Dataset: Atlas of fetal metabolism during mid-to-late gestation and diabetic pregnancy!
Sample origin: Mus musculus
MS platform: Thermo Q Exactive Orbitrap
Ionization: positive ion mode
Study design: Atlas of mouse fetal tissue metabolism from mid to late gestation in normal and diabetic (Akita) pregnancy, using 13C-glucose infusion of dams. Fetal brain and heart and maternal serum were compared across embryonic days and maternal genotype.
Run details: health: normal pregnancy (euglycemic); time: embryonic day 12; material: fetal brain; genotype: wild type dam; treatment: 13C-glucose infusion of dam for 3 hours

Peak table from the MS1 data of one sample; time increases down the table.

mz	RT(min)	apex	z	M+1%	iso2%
180.002	17.07	7.3e3	-	-	-
209.153	17.07	4.4e3	-	-	-
156.990	17.13	1.1e4	-	-	-
96.957	17.13	1.1e4	-	-	-
156.002	17.13	9.6e3	-	-	-
118.072	17.13	5.7e3	-	-	-
220.919	17.13	5.7e3	-	-	-
193.143	17.13	5.2e3	-	-	-
377.925	17.13	4.9e3	-	-	-
226.179	17.13	4.4e3	-	-	-
215.973	17.19	1.2e4	-	-	-
212.068	17.19	7.7e3	-	-	-
219.970	17.19	4.8e3	-	-	-
206.138	17.19	4.8e3	-	-	-
212.057	17.24	3.3e4	-	-	-
274.943	17.24	1.3e4	-	-	-
282.972	17.24	6.7e3	-	-	-
188.164	17.24	4.8e3	-	-	-
155.070	17.24	4.2e3	-	-	-
212.177	17.30	4.3e4	-	-	-
273.959	17.30	3.9e4	-	-	-
219.982	17.30	3.8e4	-	-	-
195.982	17.30	2.7e4	-	-	-
199.995	17.30	2.1e4	-	-	-
212.136	17.30	2.0e4	-	-	-
418.891	17.30	1.3e4	-	-	-
155.990	17.30	5.6e3	-	-	-
232.117	17.30	5.4e3	-	-	-
374.902	17.36	1.7e4	-	-	-
178.968	17.36	1.1e4	-	-	-
167.046	17.36	6.7e3	-	-	-
122.970	17.36	6.7e3	-	-	-
270.180	17.36	4.7e3	-	-	-
189.122	17.36	4.6e3	-	-	-
288.252	17.36	4.5e3	-	-	-
212.115	17.42	2.1e4	-	-	-
212.077	17.42	1.4e4	-	-	-
161.998	17.42	8.2e3	-	-	-
222.946	17.42	7.5e3	-	-	-
278.927	17.42	5.7e3	-	-	-
